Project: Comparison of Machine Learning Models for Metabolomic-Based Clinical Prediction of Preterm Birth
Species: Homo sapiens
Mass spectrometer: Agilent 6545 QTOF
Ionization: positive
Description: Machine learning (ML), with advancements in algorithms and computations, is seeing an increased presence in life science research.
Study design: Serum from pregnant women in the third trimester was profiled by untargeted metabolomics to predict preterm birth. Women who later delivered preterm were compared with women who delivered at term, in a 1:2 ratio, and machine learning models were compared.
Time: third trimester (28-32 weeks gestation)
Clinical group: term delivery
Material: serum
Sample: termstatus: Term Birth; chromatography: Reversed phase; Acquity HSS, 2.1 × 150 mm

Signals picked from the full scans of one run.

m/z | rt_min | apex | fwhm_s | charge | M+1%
215.089 | 3.87 | 9.3e2 | 7 | - | -
484.270 | 3.87 | 7.5e2 | 3 | 1 | 49
524.283 | 3.88 | 5.6e2 | 3 | - | -
195.063 | 3.88 | 6.7e2 | 5 | - | -
153.052 | 3.89 | 6.2e2 | 4 | - | -
285.092 | 3.89 | 4.6e2 | 3 | - | -
138.091 | 3.89 | 8.4e2 | 3 | - | -
256.024 | 3.89 | 5.5e2 | 4 | - | -
193.047 | 3.90 | 1.9e3 | 4 | - | -
196.096 | 3.90 | 1.3e3 | 3 | - | -
250.084 | 3.90 | 1.1e3 | 6 | - | -
257.135 | 3.90 | 6.1e2 | 10 | - | -
202.180 | 3.90 | 4.7e2 | 3 | - | -
105.526 | 3.90 | 4.8e2 | 2 | - | -
171.065 | 3.91 | 1.1e3 | 4 | - | -
308.109 | 3.91 | 5.9e2 | 2 | - | -
194.079 | 3.91 | 5.3e2 | 5 | - | -
191.044 | 3.91 | 4.9e2 | 2 | - | -
151.074 | 3.91 | 4.1e2 | 2 | - | -
330.178 | 3.92 | 1.5e3 | 4 | - | -
199.058 | 3.92 | 1.1e3 | 3 | - | -
104.536 | 3.92 | 4.6e2 | 2 | - | -
243.120 | 3.93 | 1.8e3 | 11 | - | -
179.128 | 3.93 | 1.4e3 | 4 | - | -
88.039 | 3.93 | 9.9e2 | 3 | - | -
240.159 | 3.93 | 4.6e2 | 3 | - | -
208.095 | 3.93 | 1.1e3 | 4 | - | -
359.166 | 3.93 | 6.3e2 | 7 | - | -
144.102 | 3.94 | 2.5e3 | 4 | - | -
125.060 | 3.94 | 2.4e3 | 4 | - | -
289.125 | 3.94 | 1.7e3 | 4 | - | -
125.107 | 3.94 | 1.0e3 | 4 | - | -
445.230 | 3.94 | 1.0e3 | 5 | - | -
478.251 | 3.94 | 9.3e2 | 7 | 1 | 29
147.042 | 3.94 | 8.9e2 | 3 | - | -
191.030 | 3.94 | 7.9e2 | 3 | - | -
225.159 | 3.94 | 1.3e3 | 4 | - | -
128.071 | 3.94 | 5.4e2 | 4 | - | -
521.296 | 3.94 | 5.3e2 | 10 | - | -
172.097 | 3.94 | 4.0e2 | 3 | - | -
122.097 | 3.95 | 2.3e3 | 6 | - | -
125.541 | 3.95 | 4.8e2 | 5 | - | -
404.215 | 3.95 | 2.5e3 | 7 | - | -
194.117 | 3.95 | 1.4e3 | 4 | - | -
247.079 | 3.95 | 5.1e2 | 3 | - | -
398.204 | 3.95 | 4.6e2 | 7 | - | -
101.021 | 3.95 | 4.4e2 | 4 | - | -
241.068 | 3.95 | 4.3e2 | 8 | - | -
182.115 | 3.96 | 2.0e3 | 3 | - | -
176.068 | 3.96 | 1.6e3 | 3 | - | -
303.131 | 3.96 | 1.3e3 | 4 | - | -
255.170 | 3.96 | 1.2e3 | 3 | - | -
211.058 | 3.96 | 9.4e2 | 4 | - | -
344.227 | 3.96 | 8.7e2 | 3 | - | -
95.049 | 3.96 | 4.0e2 | 3 | - | -
170.081 | 3.97 | 9.0e2 | 3 | - | -
263.074 | 3.97 | 7.7e2 | 4 | - | -
124.076 | 3.97 | 5.6e2 | 4 | - | -
345.177 | 3.97 | 1.2e3 | 3 | - | -
163.039 | 3.97 | 7.8e2 | 4 | - | -
405.217 | 3.97 | 5.1e2 | 8 | - | -
123.081 | 3.97 | 5.1e2 | 4 | - | -
590.322 | 3.97 | 5.0e2 | 19 | - | -
343.031 | 3.97 | 4.6e2 | 2 | - | -
207.068 | 3.97 | 4.4e2 | 2 | - | -
499.252 | 3.98 | 8.4e2 | 4 | - | -
203.029 | 3.98 | 5.6e2 | 4 | - | -
269.185 | 3.98 | 5.4e2 | 3 | - | -
654.345 | 3.98 | 9.6e2 | 5 | - | -
218.138 | 3.98 | 7.0e2 | 4 | - | -
165.091 | 3.98 | 4.8e2 | 5 | - | -
471.256 | 3.98 | 4.3e2 | 14 | - | -
589.319 | 3.99 | 1.4e3 | 19 | - | -
239.068 | 3.99 | 4.0e2 | 3 | - | -
189.014 | 4.00 | 9.4e2 | 3 | - | -
427.230 | 4.00 | 4.3e2 | 7 | - | -
207.063 | 4.00 | 4.1e2 | 9 | - | -
388.219 | 4.00 | 1.9e3 | 3 | 1 | 20
764.430 | 4.00 | 9.7e2 | 6 | - | -
418.230 | 4.00 | 4.0e2 | 15 | - | -
557.294 | 4.00 | 4.0e2 | 16 | - | -
501.267 | 4.01 | 6.1e2 | 8 | - | -
151.073 | 4.01 | 1.0e3 | 4 | - | -
559.308 | 4.01 | 1.0e3 | 15 | 1 | 36
363.161 | 4.01 | 9.9e2 | 4 | - | -
335.156 | 4.01 | 6.3e2 | 3 | - | -
305.148 | 4.01 | 6.2e2 | 3 | - | -
187.028 | 4.01 | 3.9e2 | 4 | - | -
839.449 | 4.01 | 3.9e2 | 12 | - | -
386.204 | 4.02 | 1.4e3 | 14 | 1 | 23
255.084 | 4.02 | 3.9e2 | 6 | - | -
120.980 | 4.02 | 3.9e2 | 21 | - | -
255.120 | 4.03 | 2.0e3 | 11 | 1 | 13
542.300 | 4.03 | 1.1e3 | 19 | - | -
226.106 | 4.03 | 7.7e2 | 7 | - | -
290.158 | 4.03 | 6.5e2 | 5 | - | -
287.145 | 4.03 | 5.9e2 | 6 | - | -
595.327 | 4.03 | 4.4e2 | 15 | - | -
199.094 | 4.03 | 1.4e3 | 4 | - | -
700.387 | 4.03 | 1.4e3 | 15 | 1 | 36
728.382 | 4.03 | 5.6e2 | 6 | - | -
198.110 | 4.03 | 5.5e2 | 7 | - | -
265.104 | 4.03 | 4.6e2 | 10 | - | -
307.162 | 4.04 | 6.7e2 | 4 | - | -
667.377 | 4.04 | 6.2e2 | 10 | - | -
119.960 | 4.04 | 5.9e2 | 77 | - | -
192.100 | 4.04 | 5.8e2 | 15 | - | -
317.154 | 4.04 | 3.9e2 | 4 | - | -
154.123 | 4.04 | 7.4e2 | 4 | - | -
301.151 | 4.04 | 6.2e2 | 6 | - | -
216.196 | 4.04 | 5.8e2 | 4 | - | -
223.153 | 4.04 | 4.8e2 | 4 | - | -
196.058 | 4.05 | 1.3e3 | 3 | - | -
281.135 | 4.05 | 5.2e2 | 11 | - | -
444.245 | 4.05 | 4.2e2 | 20 | - | -
259.115 | 4.05 | 2.5e3 | 7 | - | -
112.533 | 4.05 | 6.6e2 | 3 | - | -
189.050 | 4.06 | 1.2e3 | 4 | - | -
213.073 | 4.06 | 7.4e2 | 4 | - | -
251.088 | 4.06 | 4.8e2 | 6 | - | -
463.290 | 4.07 | 5.9e2 | 3 | - | -
293.185 | 4.08 | 9.6e2 | 3 | - | -
165.049 | 4.08 | 7.2e2 | 4 | - | -
97.065 | 4.08 | 5.2e2 | 10 | - | -
185.078 | 4.09 | 1.7e3 | 5 | - | -
524.283 | 4.09 | 1.1e3 | 7 | 1 | 37
308.688 | 4.09 | 3.9e2 | 11 | - | -
366.238 | 4.09 | 2.7e3 | 3 | 1 | 23
100.076 | 4.09 | 8.7e2 | 10 | - | -
616.369 | 4.09 | 7.2e2 | 12 | 1 | 49
169.084 | 4.09 | 6.9e2 | 7 | - | -
115.040 | 4.09 | 5.2e2 | 6 | - | -
155.107 | 4.09 | 3.9e2 | 8 | - | -
297.129 | 4.10 | 7.8e2 | 8 | - | -
128.107 | 4.10 | 6.1e2 | 3 | - | -
123.081 | 4.10 | 4.2e2 | 2 | - | -
361.182 | 4.10 | 9.0e2 | 3 | - | -
414.199 | 4.10 | 7.6e2 | 4 | - | -
275.080 | 4.10 | 7.5e2 | 5 | - | -
115.964 | 4.10 | 4.1e2 | 68 | - | -
206.154 | 4.10 | 4.0e2 | 4 | - | -
640.360 | 4.11 | 1.1e3 | 14 | - | -
441.246 | 4.11 | 1.2e3 | 7 | - | -
138.055 | 4.11 | 7.4e2 | 2 | - | -
160.037 | 4.11 | 3.9e2 | 3 | - | -
594.325 | 4.12 | 1.5e3 | 13 | - | -
612.335 | 4.12 | 5.2e2 | 15 | - | -
449.244 | 4.12 | 4.5e2 | 9 | - | -
177.051 | 4.12 | 4.4e2 | 4 | - | -
289.152 | 4.13 | 9.3e2 | 20 | - | -
211.144 | 4.13 | 6.8e2 | 4 | - | -
237.073 | 4.13 | 4.8e2 | 11 | - | -
255.084 | 4.13 | 1.0e3 | 4 | - | -
243.083 | 4.13 | 9.0e2 | 3 | - | -
264.124 | 4.13 | 5.2e2 | 3 | - | -
227.125 | 4.13 | 5.0e2 | 7 | - | -
186.068 | 4.14 | 1.2e3 | 3 | - | -
129.090 | 4.14 | 5.8e2 | 3 | - | -
153.091 | 4.14 | 5.5e2 | 4 | - | -
472.241 | 4.14 | 5.0e2 | 6 | - | -
202.084 | 4.15 | 2.1e3 | 3 | - | -
307.162 | 4.15 | 5.0e2 | 7 | - | -
177.100 | 4.15 | 4.5e2 | 2 | - | -
126.091 | 4.15 | 4.2e2 | 3 | - | -
95.049 | 4.15 | 7.7e2 | 6 | - | -
141.091 | 4.15 | 7.3e2 | 3 | - | -
188.067 | 4.15 | 4.9e2 | 4 | - | -
163.073 | 4.16 | 2.0e3 | 3 | - | -
201.110 | 4.16 | 9.0e2 | 4 | - | -
345.196 | 4.16 | 6.2e2 | 9 | - | -
261.129 | 4.16 | 5.3e2 | 6 | - | -
95.086 | 4.16 | 4.0e2 | 18 | - | -
202.596 | 4.16 | 5.3e2 | 4 | - | -
205.084 | 4.17 | 8.6e2 | 5 | - | -
221.129 | 4.18 | 8.2e2 | 3 | - | -
753.447 | 4.18 | 6.1e2 | 2 | - | -
765.421 | 4.18 | 5.8e2 | 28 | - | -
398.204 | 4.18 | 5.2e2 | 11 | - | -
305.148 | 4.18 | 4.7e2 | 3 | - | -
213.073 | 4.18 | 1.7e3 | 3 | - | -
257.099 | 4.18 | 9.4e2 | 15 | - | -
446.225 | 4.18 | 8.3e2 | 4 | - | -
152.036 | 4.18 | 5.8e2 | 3 | - | -
309.081 | 4.18 | 4.7e2 | 3 | - | -
195.063 | 4.18 | 4.5e2 | 6 | - | -
263.053 | 4.19 | 2.3e3 | 3 | - | -
253.153 | 4.19 | 5.2e2 | 3 | - | -
172.550 | 4.19 | 4.8e2 | 4 | - | -
105.033 | 4.19 | 1.6e3 | 3 | - | -
207.099 | 4.19 | 1.2e3 | 6 | - | -
180.065 | 4.19 | 1.2e3 | 4 | - | -
223.060 | 4.19 | 5.3e2 | 3 | - | -
125.059 | 4.19 | 4.4e2 | 4 | - | -
160.134 | 4.20 | 2.6e3 | 3 | - | -
626.351 | 4.20 | 2.0e3 | 12 | 1 | 33
333.149 | 4.20 | 1.5e3 | 4 | - | -
811.455 | 4.20 | 1.2e3 | 12 | - | -
114.128 | 4.20 | 1.0e3 | 3 | - | -
202.047 | 4.20 | 8.1e2 | 3 | - | -
224.029 | 4.20 | 6.6e2 | 3 | - | -
509.272 | 4.20 | 6.6e2 | 17 | - | -
218.063 | 4.20 | 5.3e2 | 3 | - | -
778.445 | 4.20 | 4.6e2 | 11 | - | -
165.052 | 4.20 | 4.4e2 | 3 | - | -
291.168 | 4.21 | 1.2e3 | 6 | - | -
345.178 | 4.21 | 8.8e2 | 4 | - | -
407.188 | 4.22 | 7.1e2 | 3 | - | -
197.115 | 4.22 | 1.1e3 | 8 | - | -
136.562 | 4.22 | 6.0e2 | 6 | - | -
364.222 | 4.24 | 6.4e2 | 14 | 2 | 51
610.319 | 4.24 | 4.9e2 | 5 | - | -
116.550 | 4.24 | 4.2e2 | 4 | - | -
148.562 | 4.24 | 4.0e2 | 3 | - | -
193.143 | 4.24 | 1.7e3 | 6 | - | -
235.094 | 4.24 | 1.0e3 | 10 | - | -
123.081 | 4.24 | 9.6e2 | 7 | - | -
252.122 | 4.24 | 6.8e2 | 3 | - | -
129.090 | 4.24 | 5.9e2 | 4 | - | -
513.302 | 4.24 | 4.9e2 | 3 | - | -
287.144 | 4.25 | 6.9e2 | 7 | - | -
812.458 | 4.25 | 5.3e2 | 13 | - | -
636.352 | 4.25 | 4.1e2 | 8 | - | -
217.098 | 4.25 | 7.3e2 | 4 | - | -
116.106 | 4.25 | 5.4e2 | 4 | - | -
294.085 | 4.25 | 4.2e2 | 5 | - | -
392.200 | 4.25 | 4.0e2 | 4 | - | -
176.069 | 4.26 | 6.1e2 | 3 | - | -
361.152 | 4.26 | 9.7e2 | 4 | - | -
635.351 | 4.26 | 9.2e2 | 7 | - | -
723.403 | 4.26 | 4.8e2 | 17 | - | -
166.085 | 4.26 | 4.0e2 | 8 | - | -
705.392 | 4.27 | 1.2e3 | 11 | 1 | 44
207.063 | 4.27 | 7.9e2 | 12 | - | -
253.141 | 4.27 | 5.7e2 | 4 | - | -
504.778 | 4.27 | 4.8e2 | 12 | - | -
233.126 | 4.27 | 5.1e2 | 3 | - | -
162.127 | 4.27 | 4.7e2 | 3 | - | -
876.494 | 4.27 | 4.5e2 | 39 | - | -
498.275 | 4.27 | 4.4e2 | 23 | - | -
501.293 | 4.28 | 1.4e3 | 3 | - | -
751.427 | 4.28 | 1.3e3 | 11 | 1 | 23
203.139 | 4.28 | 1.1e3 | 3 | - | -
175.073 | 4.28 | 1.0e3 | 4 | - | -
179.155 | 4.28 | 6.6e2 | 2 | - | -
269.099 | 4.28 | 5.6e2 | 6 | - | -
557.293 | 4.28 | 4.7e2 | 14 | - | -
177.052 | 4.29 | 1.2e3 | 4 | - | -
670.376 | 4.29 | 1.0e3 | 14 | - | -
555.313 | 4.29 | 4.7e2 | 24 | - | -
155.069 | 4.29 | 3.9e2 | 3 | - | -
208.095 | 4.29 | 1.3e3 | 4 | - | -
441.738 | 4.29 | 5.9e2 | 10 | - | -
186.112 | 4.29 | 4.4e2 | 3 | - | -
727.436 | 4.29 | 4.1e2 | 13 | - | -
878.497 | 4.30 | 2.3e3 | 10 | 1 | 43
152.070 | 4.30 | 1.4e3 | 3 | - | -
273.130 | 4.30 | 1.1e3 | 4 | - | -
737.419 | 4.30 | 1.4e3 | 22 | 1 | 41
169.086 | 4.30 | 1.3e3 | 5 | - | -
923.526 | 4.30 | 6.2e2 | 8 | - | -
654.370 | 4.30 | 4.6e2 | 14 | - | -
109.064 | 4.30 | 4.5e2 | 5 | - | -
552.314 | 4.31 | 1.1e3 | 5 | - | -
781.444 | 4.31 | 9.3e2 | 16 | - | -
135.081 | 4.31 | 6.8e2 | 3 | - | -
319.168 | 4.31 | 4.6e2 | 10 | - | -
75.010 | 4.31 | 4.1e2 | 6 | - | -
363.198 | 4.31 | 2.2e3 | 3 | - | -
267.120 | 4.31 | 1.2e3 | 13 | - | -
254.175 | 4.31 | 5.8e2 | 3 | - | -
251.088 | 4.31 | 3.9e2 | 3 | - | -
194.115 | 4.32 | 8.9e2 | 4 | - | -
158.118 | 4.32 | 4.4e2 | 3 | - | -
361.182 | 4.32 | 4.1e2 | 2 | - | -
420.257 | 4.32 | 3.9e2 | 12 | - | -
432.279 | 4.32 | 7.8e2 | 3 | - | -
397.243 | 4.32 | 5.1e2 | 2 | - | -
456.249 | 4.33 | 1.0e3 | 5 | - | -
418.230 | 4.33 | 4.7e2 | 14 | - | -
313.152 | 4.33 | 4.3e2 | 3 | - | -
442.240 | 4.33 | 3.9e2 | 11 | - | -
202.179 | 4.33 | 3.9e2 | 2 | - | -
196.050 | 4.34 | 7.9e2 | 3 | - | -
88.509 | 4.34 | 6.2e2 | 137 | - | -
254.136 | 4.34 | 5.3e2 | 5 | - | -
372.220 | 4.34 | 4.6e2 | 8 | - | -
259.115 | 4.34 | 1.4e3 | 5 | - | -
400.220 | 4.34 | 1.1e3 | 13 | - | -
174.068 | 4.35 | 1.7e3 | 4 | - | -
214.105 | 4.35 | 1.5e3 | 3 | - | -
386.203 | 4.35 | 1.0e3 | 3 | - | -
179.068 | 4.35 | 7.4e2 | 6 | - | -
176.065 | 4.35 | 5.3e2 | 4 | - | -
430.747 | 4.35 | 4.1e2 | 9 | - | -
709.410 | 4.35 | 4.3e2 | 3 | - | -
211.132 | 4.36 | 8.1e2 | 5 | - | -
114.092 | 4.36 | 7.6e2 | 5 | - | -
136.075 | 4.36 | 6.1e2 | 7 | - | -
263.149 | 4.36 | 5.2e2 | 3 | - | -
560.312 | 4.36 | 4.7e2 | 17 | - | -
112.533 | 4.36 | 4.2e2 | 5 | - | -
247.141 | 4.36 | 6.0e2 | 3 | - | -
450.743 | 4.36 | 4.2e2 | 10 | 2 | 68
196.095 | 4.37 | 2.7e3 | 4 | - | -
189.050 | 4.37 | 6.0e2 | 4 | - | -
620.340 | 4.37 | 5.7e2 | 17 | - | -
120.055 | 4.38 | 5.0e2 | 3 | - | -
303.141 | 4.38 | 1.9e3 | 7 | - | -
419.756 | 4.38 | 6.7e2 | 13 | - | -
56.964 | 4.38 | 3.9e2 | 3 | - | -
259.149 | 4.38 | 3.9e2 | 3 | - | -
497.272 | 4.39 | 1.7e3 | 21 | - | -
166.122 | 4.39 | 1.2e3 | 3 | - | -
528.290 | 4.39 | 5.8e2 | 14 | - | -
427.754 | 4.39 | 4.0e2 | 8 | - | -
239.089 | 4.40 | 2.6e3 | 16 | 1 | 14
240.121 | 4.40 | 5.5e2 | 4 | - | -
477.306 | 4.41 | 2.4e3 | 10 | - | -
255.119 | 4.41 | 1.9e3 | 7 | - | -
235.070 | 4.41 | 8.6e2 | 3 | - | -
816.460 | 4.41 | 7.6e2 | 15 | 1 | 44
377.177 | 4.41 | 5.9e2 | 4 | - | -
161.058 | 4.41 | 5.5e2 | 4 | - | -
451.214 | 4.41 | 4.8e2 | 3 | - | -
284.146 | 4.41 | 1.1e3 | 3 | - | -
303.167 | 4.42 | 8.9e2 | 12 | - | -
497.774 | 4.42 | 7.8e2 | 13 | - | -
173.108 | 4.42 | 4.8e2 | 4 | - | -
91.006 | 4.42 | 4.3e2 | 48 | - | -
361.182 | 4.42 | 7.7e2 | 3 | - | -
478.309 | 4.42 | 6.2e2 | 9 | - | -
380.253 | 4.42 | 4.1e2 | 5 | - | -
257.136 | 4.43 | 1.1e3 | 14 | - | -
225.073 | 4.43 | 1.1e3 | 7 | - | -
183.101 | 4.43 | 7.0e2 | 6 | - | -
111.117 | 4.43 | 5.6e2 | 3 | - | -
238.109 | 4.43 | 5.1e2 | 5 | - | -
89.008 | 4.44 | 6.5e2 | 88 | - | -
663.382 | 4.44 | 6.4e2 | 10 | - | -
475.290 | 4.45 | 7.2e2 | 12 | 2 | 56
486.281 | 4.45 | 7.1e2 | 12 | 2 | 47
749.381 | 4.45 | 1.3e3 | 3 | 1 | 44
171.100 | 4.45 | 1.2e3 | 4 | - | -
506.277 | 4.46 | 9.5e2 | 13 | - | -
248.126 | 4.46 | 8.9e2 | 4 | - | -
253.154 | 4.46 | 7.6e2 | 2 | - | -
615.848 | 4.46 | 4.7e2 | 24 | - | -
242.150 | 4.46 | 4.7e2 | 3 | - | -
258.131 | 4.46 | 7.7e2 | 9 | - | -
746.418 | 4.46 | 6.6e2 | 5 | 1 | 61
313.153 | 4.46 | 4.4e2 | 3 | - | -
257.099 | 4.47 | 2.0e3 | 4 | - | -
177.050 | 4.47 | 5.0e2 | 4 | - | -
75.010 | 4.47 | 4.1e2 | 7 | - | -
874.502 | 4.47 | 2.0e3 | 16 | - | -
209.115 | 4.47 | 1.1e3 | 5 | - | -
476.303 | 4.47 | 6.4e2 | 3 | - | -
583.824 | 4.47 | 5.1e2 | 11 | 2 | 67
512.287 | 4.47 | 4.8e2 | 17 | - | -
989.565 | 4.48 | 1.5e3 | 11 | 1 | 52
208.096 | 4.48 | 5.6e2 | 3 | - | -
849.488 | 4.48 | 4.7e2 | 27 | - | -
506.779 | 4.48 | 4.7e2 | 14 | - | -
285.130 | 4.48 | 4.6e2 | 11 | - | -
565.189 | 4.48 | 1.5e3 | 3 | 2 | 48
561.811 | 4.48 | 9.7e2 | 12 | - | -
546.216 | 4.48 | 9.0e2 | 3 | 2 | 57
254.175 | 4.48 | 6.0e2 | 4 | - | -
153.091 | 4.48 | 5.7e2 | 14 | - | -
217.106 | 4.48 | 4.3e2 | 6 | - | -
412.220 | 4.48 | 4.0e2 | 1 | - | -
494.274 | 4.49 | 5.2e2 | 12 | - | -
666.381 | 4.49 | 4.8e2 | 22 | - | -
407.224 | 4.50 | 1.2e3 | 3 | - | -
511.287 | 4.50 | 8.8e2 | 17 | - | -
179.067 | 4.50 | 5.2e2 | 5 | - | -
126.091 | 4.50 | 5.0e2 | 5 | - | -
848.487 | 4.50 | 9.9e2 | 23 | - | -
344.194 | 4.50 | 8.4e2 | 4 | - | -
223.154 | 4.50 | 7.7e2 | 4 | - | -
694.379 | 4.50 | 4.0e2 | 8 | - | -
241.104 | 4.51 | 1.7e3 | 5 | - | -
552.806 | 4.51 | 1.6e3 | 11 | 2 | 68
892.511 | 4.51 | 7.8e2 | 10 | - | -
194.115 | 4.51 | 7.7e2 | 4 | - | -
289.153 | 4.51 | 6.3e2 | 4 | - | -
483.285 | 4.51 | 3.9e2 | 5 | - | -
174.128 | 4.51 | 2.2e3 | 6 | - | -
562.313 | 4.51 | 6.1e2 | 13 | 2 | 43
185.128 | 4.51 | 5.4e2 | 3 | - | -
254.136 | 4.51 | 4.8e2 | 3 | - | -
175.074 | 4.52 | 1.5e3 | 4 | - | -
120.081 | 4.52 | 8.1e2 | 3 | - | -
530.824 | 4.52 | 7.0e2 | 10 | - | -
927.527 | 4.52 | 5.2e2 | 12 | - | -
329.156 | 4.52 | 4.7e2 | 11 | - | -
731.407 | 4.52 | 5.6e2 | 14 | - | -
172.097 | 4.52 | 5.1e2 | 2 | - | -
875.504 | 4.53 | 1.1e3 | 18 | - | -
504.279 | 4.53 | 5.6e2 | 15 | 2 | 55
